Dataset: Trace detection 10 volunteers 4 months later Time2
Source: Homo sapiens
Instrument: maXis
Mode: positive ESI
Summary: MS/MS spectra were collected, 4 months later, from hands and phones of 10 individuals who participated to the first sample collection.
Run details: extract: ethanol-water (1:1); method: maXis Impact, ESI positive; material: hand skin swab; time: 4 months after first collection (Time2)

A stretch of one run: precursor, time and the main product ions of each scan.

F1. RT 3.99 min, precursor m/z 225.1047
vs [above 50% of base peak]: 95.0875 / 113.0262 / 124.0772 / 127.0298 / 146.0463 / 153.0013 / 164.0581 / 164.1040 / 173.0101 / 184.9834 / 193.0957 / 194.0705 / 201.0554 / 207.1399 / 209.1556 / 215.0628 / 215.1328 / 225.1084

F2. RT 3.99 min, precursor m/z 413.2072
s [20-50%]: 99.0800 / 218.1442 / 225.0829 / 225.1098 / 227.1267 / 253.1824 / 263.0624 / 265.0643 / 271.0239 / 290.0453 / 299.0799 / 329.1995 / 395.3781 / 400.1451 / 401.2488 / 411.2279 / 411.3299
vs [above 50% of base peak]: 411.2020

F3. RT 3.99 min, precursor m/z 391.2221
s [20-50%]: 111.0789 / 129.0851 / 136.0703 / 143.1077 / 151.0945 / 157.0853 / 213.1073 / 220.1831 / 245.1355 / 283.0982 / 308.0154 / 308.0853 / 355.2188 / 369.1551 / 374.2116 / 375.1753
vs [above 50% of base peak]: 373.2233 / 389.1927

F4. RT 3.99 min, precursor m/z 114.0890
w [below 5%]: 86.0590 / 108.9253
m [5-20%]: 102.0116 / 104.9451
vs [above 50% of base peak]: 114.0906

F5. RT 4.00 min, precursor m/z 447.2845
vs [above 50% of base peak]: 149.0952 / 155.9848 / 167.0660 / 181.0867 / 193.0129 / 231.0945 / 238.0749 / 239.0493 / 249.1578 / 251.0914 / 322.1530 / 393.1022 / 412.2550 / 429.1049 / 434.7260 / 445.1033 / 445.2598 / 445.7459

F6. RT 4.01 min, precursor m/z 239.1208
s [20-50%]: 85.0980 / 105.0288 / 107.0825 / 126.9671 / 134.0236 / 147.0728 / 149.0295 / 154.9995 / 163.0716 / 177.0572 / 209.0896 / 216.0652 / 219.1046 / 221.1471 / 221.2181 / 228.0609
vs [above 50% of base peak]: 193.0876 / 239.1219

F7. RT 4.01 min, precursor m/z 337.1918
s [20-50%]: 123.0795 / 126.0552 / 135.1179 / 179.0010 / 191.0382 / 212.1964 / 213.1845 / 222.9146 / 234.1840 / 277.1899 / 291.0972 / 319.2002 / 323.1075 / 323.9595 / 327.1699 / 335.1449
vs [above 50% of base peak]: 279.2407 / 335.1827

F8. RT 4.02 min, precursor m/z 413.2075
s [20-50%]: 97.1030 / 99.0761 / 121.0687 / 125.1259 / 179.0650 / 180.0597 / 199.1411 / 217.1490 / 226.1174 / 296.0452 / 323.1540 / 326.2489 / 351.2263 / 367.1100 / 398.2607 / 411.2112 / 411.2644
vs [above 50% of base peak]: 413.2114

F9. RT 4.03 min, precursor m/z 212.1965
s [20-50%]: 84.9623 / 119.0808 / 125.9735 / 134.0999 / 143.9951 / 154.0374 / 163.0684 / 170.9564 / 171.0787 / 188.1256 / 192.0964 / 195.0954
vs [above 50% of base peak]: 153.0903 / 155.1395 / 173.1257 / 196.0891 / 201.0615 / 202.1042

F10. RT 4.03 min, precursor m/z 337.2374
s [20-50%]: 105.0677 / 111.0777 / 130.9154 / 175.1216 / 213.1297 / 234.1805 / 274.0111 / 313.1476 / 321.1684 / 335.1529
vs [above 50% of base peak]: 82.0290 / 126.0529 / 212.1995 / 214.1041 / 266.1857 / 279.2415 / 281.2201 / 335.1829

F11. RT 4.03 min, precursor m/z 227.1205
vs [above 50% of base peak]: 109.1064 / 111.1134 / 117.9801 / 127.0077 / 130.9974 / 144.9807 / 151.0777 / 176.0420 / 182.1277 / 184.9845 / 185.0980 / 186.0703 / 186.1137 / 186.9525 / 187.1006 / 214.1041 / 215.1071 / 217.1094

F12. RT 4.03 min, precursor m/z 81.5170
s [20-50%]: 79.5141
vs [above 50% of base peak]: 79.0157

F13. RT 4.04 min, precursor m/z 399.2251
vs [above 50% of base peak]: 95.0897 / 121.0654 / 179.0307 / 210.1157 / 221.1534 / 223.0546 / 227.1305 / 269.1340 / 275.1819 / 277.0901 / 290.1749 / 294.0697 / 315.0099 / 317.2108 / 345.2349 / 353.2319 / 397.1837 / 397.2260

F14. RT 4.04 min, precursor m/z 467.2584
s [20-50%]: 124.0797 / 149.0930 / 163.0964 / 173.0183 / 185.1131 / 199.1246 / 200.1482 / 221.1120 / 228.0673 / 251.1267 / 304.1512 / 323.2332 / 331.1460 / 457.5515 / 461.0704
vs [above 50% of base peak]: 267.1493 / 465.2416 / 465.2699

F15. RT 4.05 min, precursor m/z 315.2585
w [below 5%]: 155.1408 / 313.1671
m [5-20%]: 198.1855 / 213.2050
vs [above 50% of base peak]: 212.2020

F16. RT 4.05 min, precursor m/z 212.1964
vs [above 50% of base peak]: 95.0450 / 102.9749 / 120.0383 / 130.9814 / 131.0475 / 141.0890 / 143.9931 / 149.0978 / 154.0695 / 155.1446 / 159.0624 / 164.0661 / 171.1047 / 180.0947 / 183.0905 / 189.0302 / 193.1238 / 204.0896

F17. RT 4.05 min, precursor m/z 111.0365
s [20-50%]: 87.0016 / 100.0081 / 106.0164 / 107.9163 / 109.0295
vs [above 50% of base peak]: 88.0194 / 91.0045 / 97.0272 / 98.0014 / 102.0319 / 111.0399

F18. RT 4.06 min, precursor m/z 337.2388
s [20-50%]: 126.0472 / 129.0547 / 159.9950 / 163.0887 / 185.0346 / 209.0985 / 212.2009 / 214.1041 / 223.1338 / 234.1857 / 261.1169 / 261.1940 / 266.0638 / 279.2689 / 313.0911 / 319.1847 / 321.1362
vs [above 50% of base peak]: 335.1812

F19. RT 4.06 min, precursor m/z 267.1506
vs [above 50% of base peak]: 111.0819 / 113.1005 / 121.1026 / 134.1021 / 140.9803 / 165.0670 / 180.9477 / 183.0501 / 188.9810 / 194.1069 / 196.0667 / 202.0702 / 215.1421 / 229.0993 / 243.1009 / 246.0984 / 249.1441 / 249.1802

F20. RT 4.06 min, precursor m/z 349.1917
m [5-20%]: 166.0247 / 175.1506 / 187.1468 / 211.1440 / 221.1208 / 229.1445 / 232.0762 / 255.0993 / 281.1333 / 291.1214 / 317.0123 / 328.6732 / 332.2115 / 336.1773
s [20-50%]: 169.1499 / 257.2303 / 347.1866
vs [above 50% of base peak]: 349.1955

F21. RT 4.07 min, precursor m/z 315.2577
w [below 5%]: 95.0859 / 155.1429 / 178.9589 / 185.1295 / 192.0799 / 212.1625 / 214.2091 / 226.0581 / 255.0932 / 286.1311 / 290.0496 / 293.1253 / 297.1667 / 297.2457
m [5-20%]: 198.1845 / 213.2028 / 313.1596
vs [above 50% of base peak]: 212.2018

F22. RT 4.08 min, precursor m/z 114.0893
s [20-50%]: 86.0556 / 97.0654 / 103.0134
vs [above 50% of base peak]: 114.0896

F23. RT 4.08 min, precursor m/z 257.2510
m [5-20%]: 97.1012 / 98.0547 / 105.0658 / 117.0933 / 124.1108 / 132.0909 / 162.0890 / 213.2062 / 224.0666 / 227.0976 / 235.1060 / 255.7166
s [20-50%]: 93.0705 / 105.0331 / 124.0332 / 163.0768 / 198.1805
vs [above 50% of base peak]: 212.2023

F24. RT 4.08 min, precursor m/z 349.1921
m [5-20%]: 107.0869 / 123.0356 / 131.0430 / 143.0391 / 144.0883 / 149.0566 / 153.0289 / 169.1139 / 210.0928 / 250.1522 / 253.1958 / 268.0709 / 305.0963 / 307.2695 / 316.1698 / 347.1820
s [20-50%]: 333.2065
vs [above 50% of base peak]: 349.1955

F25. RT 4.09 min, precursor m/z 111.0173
m [5-20%]: 79.0764 / 88.9975 / 90.0672 / 99.9141 / 108.9776
s [20-50%]: 88.0163 / 89.9671 / 89.9860 / 90.0200 / 90.0388 / 96.0100 / 100.0116 / 106.0145
vs [above 50% of base peak]: 77.9970 / 79.0180 / 97.0307 / 100.0275

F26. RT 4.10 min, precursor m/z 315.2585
w [below 5%]: 107.0869 / 155.0693 / 163.1100 / 185.2162
m [5-20%]: 105.0352 / 111.0421 / 127.0773 / 141.0868 / 149.0615 / 155.1436 / 191.0745 / 213.2045 / 254.0738 / 295.1460 / 303.0382 / 313.1574
s [20-50%]: 198.1841
vs [above 50% of base peak]: 212.2008

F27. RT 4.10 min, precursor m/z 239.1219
m [5-20%]: 151.0582 / 164.0738
s [20-50%]: 109.1002 / 130.0697 / 157.0184 / 165.1055 / 188.0466 / 201.0475 / 201.1096 / 217.1261 / 219.0748 / 223.9772 / 225.0926 / 228.0824 / 229.0995 / 237.2072
vs [above 50% of base peak]: 105.0323 / 163.0759

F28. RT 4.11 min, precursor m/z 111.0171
s [20-50%]: 93.0705 / 101.0173
vs [above 50% of base peak]: 78.9968 / 79.0158 / 88.0229 / 89.0031 / 90.9438 / 97.0267 / 100.0165 / 109.0161

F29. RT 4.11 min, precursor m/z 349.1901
s [20-50%]: 111.0820 / 167.0754 / 174.0803 / 179.0601 / 195.1289 / 209.0555 / 214.0402 / 219.1101 / 237.1091 / 253.1135 / 272.0939 / 281.0668 / 283.1546 / 306.2201 / 341.1661 / 347.1251
vs [above 50% of base peak]: 195.0983 / 325.1075

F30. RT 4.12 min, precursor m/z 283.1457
vs [above 50% of base peak]: 76.0509 / 91.0613 / 99.0483 / 102.0921 / 123.0419 / 133.0829 / 151.0652 / 158.0222 / 170.0361 / 180.0731 / 205.0287 / 233.0683 / 246.0699 / 248.1849 / 253.1066 / 261.0980 / 263.3047 / 265.1962

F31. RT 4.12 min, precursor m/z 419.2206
s [20-50%]: 111.0410 / 125.0957 / 129.0839 / 139.0724 / 157.0845 / 171.1002 / 201.1146 / 213.1111 / 228.1284 / 232.1305 / 246.1400 / 383.2101 / 402.2127 / 403.2291
vs [above 50% of base peak]: 227.1280 / 231.1240 / 245.1372 / 401.2210

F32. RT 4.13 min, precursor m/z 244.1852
m [5-20%]: 85.0998 / 95.0876 / 96.0878 / 97.0990 / 121.1025 / 151.0457 / 173.1318 / 173.1595 / 180.1719 / 198.1846 / 199.0541 / 208.1702 / 227.1851 / 228.1811 / 239.0740 / 244.1885
s [20-50%]: 163.1503
vs [above 50% of base peak]: 226.1801

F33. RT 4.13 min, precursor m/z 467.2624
s [20-50%]: 183.1037 / 245.1560 / 261.1100 / 351.0809 / 465.2498
vs [above 50% of base peak]: 121.0346 / 139.0466 / 155.0986 / 157.1163 / 251.1268 / 265.1419 / 279.1109 / 309.1029 / 349.1952 / 357.0164 / 449.2635 / 450.2676 / 465.2637

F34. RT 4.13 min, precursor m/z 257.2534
s [20-50%]: 82.0739 / 133.0966 / 149.1340 / 154.1582 / 163.0783 / 167.1136 / 188.0489 / 198.1846 / 212.0730 / 220.0681 / 222.1812 / 228.0969 / 229.1020 / 234.9529 / 244.0697 / 245.0781
vs [above 50% of base peak]: 212.1989 / 257.2555

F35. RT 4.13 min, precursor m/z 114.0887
w [below 5%]: 83.0160
m [5-20%]: 85.9926 / 94.0424 / 95.0391
s [20-50%]: 93.0856
vs [above 50% of base peak]: 114.0913

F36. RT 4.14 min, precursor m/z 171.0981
m [5-20%]: 81.0673 / 85.0282 / 85.0659 / 93.0689 / 97.0303 / 99.0430 / 111.0454 / 115.0495 / 125.0938 / 136.0819 / 147.0027 / 150.0199 / 150.0784 / 153.0926 / 161.0689
s [20-50%]: 101.0224 / 107.0853
vs [above 50% of base peak]: 171.1003

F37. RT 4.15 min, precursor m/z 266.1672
s [20-50%]: 166.9951 / 189.1228 / 195.1227
vs [above 50% of base peak]: 109.1019 / 141.0981 / 155.1084 / 186.0263 / 203.0186 / 213.1669 / 221.1528 / 225.0888 / 226.0633 / 226.0902 / 230.1513 / 239.1230 / 243.0847 / 248.1063 / 249.1513

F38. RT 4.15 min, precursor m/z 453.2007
s [20-50%]: 101.0629 / 124.0749 / 125.0934 / 146.0896 / 169.0926 / 177.1100 / 209.0776 / 217.1635 / 245.0436 / 245.1339 / 251.1249 / 262.1238 / 265.1064 / 291.1628 / 293.1686 / 296.1545 / 313.1326
vs [above 50% of base peak]: 451.2715

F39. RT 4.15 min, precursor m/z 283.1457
s [20-50%]: 103.0797 / 105.0287 / 107.0803 / 139.1216 / 169.1004 / 204.0777 / 221.1883 / 222.2018 / 223.1283 / 241.1369 / 242.1207 / 245.1308 / 247.1283 / 249.1610 / 250.0663 / 254.1586 / 276.1361
vs [above 50% of base peak]: 283.1490

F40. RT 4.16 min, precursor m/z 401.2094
vs [above 50% of base peak]: 133.1011 / 153.0997 / 191.0711 / 209.1124 / 211.1710 / 232.0998 / 234.0962 / 238.1023 / 242.1516 / 257.0893 / 263.0817 / 282.1680 / 284.1406 / 295.2031 / 311.2548 / 376.1704 / 394.7213 / 399.3016

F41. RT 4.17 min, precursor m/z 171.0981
m [5-20%]: 79.0586 / 81.0655 / 85.0668 / 88.9523 / 95.0818 / 97.0658 / 101.0254 / 111.0446 / 115.0404 / 121.0302 / 131.0063 / 132.0037 / 148.0158 / 153.1015 / 168.0051
s [20-50%]: 107.0841 / 125.0927
vs [above 50% of base peak]: 171.0999

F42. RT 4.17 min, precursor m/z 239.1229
m [5-20%]: 87.9863 / 99.0840 / 105.0696 / 169.0644 / 170.0699 / 171.0785 / 185.0669 / 205.1314 / 222.0983
s [20-50%]: 95.0508 / 105.0345 / 128.1044 / 163.1114 / 164.0750 / 181.1190 / 220.0977 / 221.1087
vs [above 50% of base peak]: 163.0729

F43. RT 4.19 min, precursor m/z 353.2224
s [20-50%]: 75.0425 / 111.0755 / 165.1144 / 167.0622 / 177.1288 / 185.1319 / 197.0571 / 217.1022 / 223.0871 / 225.0832 / 259.1425 / 276.2291 / 286.0901 / 307.1990 / 335.2298 / 349.3455
vs [above 50% of base peak]: 153.0901 / 351.2127

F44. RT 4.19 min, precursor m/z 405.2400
m [5-20%]: 153.0901 / 167.1008 / 222.1042 / 249.0732 / 285.1685 / 389.2527 / 403.2278
s [20-50%]: 97.0966 / 171.1013 / 227.1310 / 275.1981 / 369.2311 / 370.2293 / 388.2398
vs [above 50% of base peak]: 125.0954 / 217.1427 / 245.1383 / 387.2363

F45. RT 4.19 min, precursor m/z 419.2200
s [20-50%]: 167.0744 / 204.0837 / 218.1004 / 245.1418 / 246.1387 / 251.1474 / 260.1655 / 383.2056 / 384.2162 / 400.1060 / 402.2180 / 417.2278 / 417.2774
vs [above 50% of base peak]: 157.0861 / 213.1083 / 227.1257 / 231.1200 / 401.2163

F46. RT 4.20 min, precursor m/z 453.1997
s [20-50%]: 165.0975 / 196.8504 / 197.1298 / 213.0423 / 243.0882 / 251.1474 / 268.1160 / 285.1853 / 354.2052 / 380.6505 / 399.1829 / 425.7189 / 433.2635 / 451.1782 / 451.2280 / 451.4876
vs [above 50% of base peak]: 209.0710 / 451.2734

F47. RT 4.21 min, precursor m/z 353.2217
s [20-50%]: 137.0496 / 159.1147 / 175.0791 / 189.1257 / 201.2079 / 255.1461 / 261.0681 / 306.2054 / 311.0935 / 326.1806 / 333.0930
vs [above 50% of base peak]: 159.0722 / 217.0405 / 217.1988 / 251.1566 / 258.1085 / 336.2502 / 351.2140

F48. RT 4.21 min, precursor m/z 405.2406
m [5-20%]: 99.0760 / 135.0809 / 179.1475 / 189.1124 / 229.1410 / 293.2165 / 294.2364 / 350.1938 / 355.1911 / 382.2399
s [20-50%]: 125.0977 / 171.1004 / 227.1291 / 369.2284 / 388.2435
vs [above 50% of base peak]: 217.1433 / 245.1362 / 387.2393

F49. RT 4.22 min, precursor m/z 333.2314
m [5-20%]: 94.0637 / 97.1029 / 137.0705 / 167.0711 / 193.1069 / 199.1888 / 211.1638 / 212.0845 / 214.2027 / 214.9141 / 219.1213 / 237.9366 / 284.0200 / 305.1371 / 331.1880 / 331.2473 / 331.6924
vs [above 50% of base peak]: 198.1862

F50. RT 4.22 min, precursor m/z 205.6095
s [20-50%]: 135.9683 / 173.0651 / 174.0379 / 177.0783 / 185.0965 / 186.0617 / 188.0706 / 189.0819 / 198.1845 / 203.0358
vs [above 50% of base peak]: 124.9990 / 136.0634 / 149.0149 / 176.0998 / 194.1058 / 195.1061 / 196.1611 / 203.1107

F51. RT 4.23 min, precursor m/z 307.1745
s [20-50%]: 111.0439 / 123.1081 / 157.1003 / 158.0897 / 165.0539 / 171.0758 / 174.0326 / 177.1260 / 183.0928 / 185.1210 / 222.1011 / 229.1320 / 233.0835 / 253.0938 / 254.0478 / 290.0963 / 293.1547
vs [above 50% of base peak]: 292.1586

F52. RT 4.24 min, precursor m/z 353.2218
vs [above 50% of base peak]: 143.0936 / 151.0726 / 153.0508 / 173.0967 / 183.1119 / 185.0967 / 191.1429 / 212.8041 / 219.0891 / 227.0762 / 228.1181 / 232.1214 / 244.1196 / 248.1098 / 263.1015 / 310.1257 / 351.1445 / 351.2196

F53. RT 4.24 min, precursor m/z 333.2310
m [5-20%]: 92.0555 / 137.0564 / 167.0646 / 168.0747 / 210.1068 / 217.1052 / 237.0198 / 238.1365 / 245.0751 / 255.1182 / 271.0996 / 277.2091 / 320.1487
s [20-50%]: 199.1858 / 213.2040 / 331.2638
vs [above 50% of base peak]: 198.1841 / 212.1999

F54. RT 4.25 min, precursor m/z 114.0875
m [5-20%]: 102.0077 / 103.9019
vs [above 50% of base peak]: 114.0904

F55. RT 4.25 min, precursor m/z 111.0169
m [5-20%]: 88.1245
s [20-50%]: 79.8960 / 89.0180 / 90.0047 / 96.0078 / 97.0083 / 100.0114 / 102.0318
vs [above 50% of base peak]: 79.0164 / 87.0024 / 88.0031 / 88.0225 / 91.0234 / 97.0259 / 100.0355 / 101.0091 / 107.0159

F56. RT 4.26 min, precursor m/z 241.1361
vs [above 50% of base peak]: 97.0990 / 147.0801 / 163.0783 / 165.0923 / 180.1132 / 181.0524 / 182.0683 / 190.0877 / 217.0845 / 218.0856 / 219.1332 / 221.0968 / 222.1056 / 227.0594 / 229.0990 / 231.0643 / 231.1248 / 233.0866

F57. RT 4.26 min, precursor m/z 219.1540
m [5-20%]: 109.0971 / 121.0455 / 125.0346 / 125.8460 / 130.0376 / 145.1301 / 163.1317 / 171.0316 / 172.0743 / 175.0898 / 185.1264 / 188.0434 / 202.1517 / 203.1436 / 206.1473
s [20-50%]: 128.1115
vs [above 50% of base peak]: 127.1119 / 201.1482

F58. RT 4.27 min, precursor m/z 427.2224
m [5-20%]: 152.1165 / 163.0732 / 211.0598 / 221.0786 / 245.1124 / 251.0653 / 327.7081 / 335.1267 / 337.0532 / 366.0912 / 381.1086 / 411.2495
s [20-50%]: 127.9648 / 173.0547 / 369.0751 / 425.1604
vs [above 50% of base peak]: 425.2536 / 427.2270

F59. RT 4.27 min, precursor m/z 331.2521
m [5-20%]: 99.0424 / 145.0955 / 149.0952 / 152.0600 / 161.0589 / 165.1179 / 171.1045 / 192.0823 / 198.1842 / 199.1861 / 211.0772 / 212.1487 / 216.0857 / 241.1093 / 271.1617 / 303.1431
s [20-50%]: 213.2041
vs [above 50% of base peak]: 212.2016

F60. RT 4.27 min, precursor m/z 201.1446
m [5-20%]: 145.1195
s [20-50%]: 105.0716
vs [above 50% of base peak]: 82.0739 / 98.9949 / 101.9453 / 117.9583 / 127.1107 / 137.1335 / 137.9598 / 141.0486 / 142.9745 / 147.9552 / 158.9618 / 158.9819 / 163.1063 / 165.1307 / 178.0677 / 182.9610

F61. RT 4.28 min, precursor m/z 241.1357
vs [above 50% of base peak]: 91.0575 / 97.0677 / 157.9697 / 158.9643 / 179.0863 / 181.0833 / 185.8935 / 195.1757 / 205.0885 / 205.1398 / 213.0973 / 214.9258 / 219.0890 / 220.0858 / 223.1315 / 231.0975 / 235.0231 / 237.1024

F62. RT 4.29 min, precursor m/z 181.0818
w [below 5%]: 116.9488
m [5-20%]: 77.0365 / 97.9875 / 105.0329 / 127.1151 / 140.0397 / 156.1414 / 159.0396 / 162.0100 / 163.1062 / 163.9614 / 165.0028 / 165.0693 / 176.9830
s [20-50%]: 95.0487 / 121.0273 / 181.0854
vs [above 50% of base peak]: 139.0387

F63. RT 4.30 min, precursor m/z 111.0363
m [5-20%]: 78.9966 / 100.0131 / 108.8693
s [20-50%]: 82.0288 / 83.0759 / 84.0784 / 86.9977 / 98.0072 / 102.0317 / 106.0122
vs [above 50% of base peak]: 79.0171 / 87.9489 / 88.0225 / 97.0272 / 99.0117 / 101.0081 / 106.0306 / 109.0153

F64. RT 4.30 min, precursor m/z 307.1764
s [20-50%]: 113.0940 / 123.1192 / 131.0860 / 147.1211 / 166.0758 / 196.9955 / 226.0276 / 227.1571 / 229.1291 / 247.1576 / 249.0605 / 273.1810 / 285.2121 / 292.0998 / 305.1623
vs [above 50% of base peak]: 261.1808 / 272.1294 / 292.1591

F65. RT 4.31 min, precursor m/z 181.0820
m [5-20%]: 93.0760 / 95.0489 / 96.0897 / 118.0209 / 121.0266 / 124.1216 / 128.0503 / 140.0419 / 156.1290 / 158.0497 / 160.9806 / 164.1806 / 168.0565 / 169.0513 / 171.1044 / 178.0649
s [20-50%]: 181.0838
vs [above 50% of base peak]: 139.0377

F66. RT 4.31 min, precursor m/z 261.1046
vs [above 50% of base peak]: 145.0332 / 148.0326 / 149.0903 / 161.0538 / 162.0075 / 164.0557 / 187.0757 / 199.1327 / 205.0372 / 209.1529 / 210.1240 / 219.0930 / 221.0997 / 227.0611 / 228.0969 / 231.0037 / 232.1182 / 241.1278

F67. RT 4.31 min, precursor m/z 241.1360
s [20-50%]: 124.8589 / 139.0755 / 157.0854 / 163.1138 / 207.1085 / 211.0916 / 223.1048
vs [above 50% of base peak]: 115.0560 / 123.1280 / 152.0600 / 166.0783 / 175.0607 / 181.1536 / 201.1515 / 208.1007 / 222.1040 / 227.1030 / 241.1375

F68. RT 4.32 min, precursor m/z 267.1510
m [5-20%]: 83.0795 / 139.0419 / 172.1134 / 178.0942 / 198.9530 / 208.0950 / 227.0640 / 247.1262 / 248.1943 / 248.2476 / 249.1452 / 262.8334
s [20-50%]: 121.0995 / 125.0969 / 133.0622 / 153.0506 / 260.2039
vs [above 50% of base peak]: 267.1542

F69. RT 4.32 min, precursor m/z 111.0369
m [5-20%]: 97.0088
s [20-50%]: 91.0195 / 99.9576 / 100.9910
vs [above 50% of base peak]: 79.0186 / 87.0033 / 88.0028 / 88.0217 / 89.0029 / 96.9931 / 97.0225 / 100.0076 / 101.0110 / 106.0183 / 109.0168

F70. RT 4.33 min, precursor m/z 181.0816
w [below 5%]: 141.0390 / 143.1672
m [5-20%]: 84.9585 / 121.0313 / 135.0415 / 139.9374 / 139.9821 / 140.0377 / 141.9647 / 143.9971 / 159.9695
s [20-50%]: 95.0491 / 100.0451 / 181.0839
vs [above 50% of base peak]: 139.0392

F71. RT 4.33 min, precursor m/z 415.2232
s [20-50%]: 97.1038 / 167.0646 / 174.1323 / 209.1585 / 301.1451 / 302.1164 / 326.0546 / 334.1289 / 359.1629 / 398.2339 / 403.0887
vs [above 50% of base peak]: 107.0811 / 125.0937 / 153.0899 / 171.1005 / 208.1408 / 228.1340 / 397.2145

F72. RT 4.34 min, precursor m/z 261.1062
vs [above 50% of base peak]: 95.0836 / 107.0886 / 119.0827 / 135.0739 / 135.1132 / 149.0148 / 153.0678 / 156.0841 / 175.0712 / 188.1142 / 190.9473 / 228.1298 / 229.0928 / 241.0875 / 250.1104 / 255.0383 / 258.1051

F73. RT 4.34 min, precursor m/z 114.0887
m [5-20%]: 85.0649 / 86.0590 / 96.0116 / 96.0818 / 101.9854 / 102.0075
vs [above 50% of base peak]: 114.0894

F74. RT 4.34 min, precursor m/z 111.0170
m [5-20%]: 105.1246 / 107.0825
s [20-50%]: 79.0187 / 79.9956 / 82.0126 / 87.0042 / 98.0308 / 98.9968 / 99.0126 / 100.0073 / 109.0355
vs [above 50% of base peak]: 84.9951 / 88.0030 / 88.0221 / 91.0252 / 97.0111 / 97.0288 / 100.0312
